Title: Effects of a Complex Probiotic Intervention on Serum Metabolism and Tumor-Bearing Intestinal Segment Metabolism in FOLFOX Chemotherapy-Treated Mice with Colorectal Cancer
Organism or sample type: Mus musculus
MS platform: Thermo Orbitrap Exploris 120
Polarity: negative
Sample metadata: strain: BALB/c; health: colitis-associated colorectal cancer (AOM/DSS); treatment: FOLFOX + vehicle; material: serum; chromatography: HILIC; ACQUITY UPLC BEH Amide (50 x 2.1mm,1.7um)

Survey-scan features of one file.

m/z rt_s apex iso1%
903.566 68 1.6e5 -
186.113 68 1.6e5 -
881.515 68 1.6e5 -
150.886 68 1.6e5 -
166.860 68 1.5e5 -
738.539 68 1.5e5 -
894.490 68 1.5e5 -
339.252 68 1.3e5 -
168.857 68 1.2e5 -
300.747 68 1.2e5 -
356.074 68 1.2e5 -
637.384 68 1.1e5 -
114.936 68 1.0e5 -
284.773 68 1.0e5 -
214.011 68 1.0e5 -
169.833 68 1.0e5 -
394.102 68 9.5e4 -
854.499 68 9.3e4 -
237.123 68 8.7e4 -
722.510 68 7.9e4 -
820.559 69 2.0e6 51
794.540 69 1.5e6 45
369.227 69 1.1e6 20
840.528 69 9.9e5 51
222.025 69 7.2e5 -
214.019 69 7.1e5 -
816.528 69 5.9e5 52
868.558 69 5.7e5 61
811.549 69 5.3e5 58
241.011 69 5.0e5 -
96.922 69 4.9e5 -
397.177 69 4.9e5 25
818.538 69 4.3e5 -
405.203 69 4.0e5 31
867.610 69 3.6e5 -
123.901 69 3.5e5 -
427.260 69 3.2e5 30
846.562 69 3.1e5 -
165.836 69 2.8e5 -
850.486 69 2.5e5 53
899.554 69 2.2e5 -
254.067 69 2.1e5 -
577.299 69 2.0e5 44
868.471 69 1.9e5 -
917.536 69 1.9e5 -
125.899 69 1.9e5 -
152.883 69 1.8e5 -
417.203 69 1.8e5 -
215.020 69 1.6e5 -
866.461 69 1.6e5 -
469.099 69 1.4e5 -
739.536 69 1.3e5 -
919.544 69 1.2e5 -
347.083 69 1.1e5 -
552.307 69 1.1e5 -
432.222 69 9.6e4 -
806.544 69 9.0e4 -
88.059 69 8.2e4 -
110.898 69 1.7e6 -
307.082 69 3.8e5 -
413.244 69 3.3e5 29
112.895 69 2.9e5 -
163.839 69 2.7e5 -
399.192 69 2.4e5 -
144.869 69 2.2e5 -
146.866 69 2.0e5 -
160.024 69 1.7e5 -
281.014 69 1.6e5 -
768.528 69 1.2e5 -
508.339 69 1.1e5 -
171.040 69 9.8e4 -
132.900 69 8.9e4 -
253.018 70 3.8e5 -
97.965 71 1.8e5 -
871.341 72 2.0e5 -
462.987 72 1.8e5 -
848.013 72 1.2e5 -
693.998 73 3.9e5 -
246.980 73 1.6e5 -
766.665 73 1.5e5 -
1054.338 73 1.4e5 -
839.660 73 1.4e5 -
917.516 73 9.6e4 -
308.072 73 8.6e5 -
835.339 73 3.9e5 -
693.333 73 3.3e5 -
872.006 73 3.1e5 -
371.075 73 3.0e5 -
840.662 73 2.5e5 -
200.032 73 1.8e5 -
208.933 73 1.8e5 -
162.842 73 1.6e5 -
301.981 73 1.5e5 -
1020.004 73 1.4e5 -
515.325 73 1.4e5 -
223.996 73 1.3e5 -
951.517 73 1.2e5 108
409.984 73 1.2e5 -
657.998 73 1.2e5 -
221.029 73 1.0e5 -
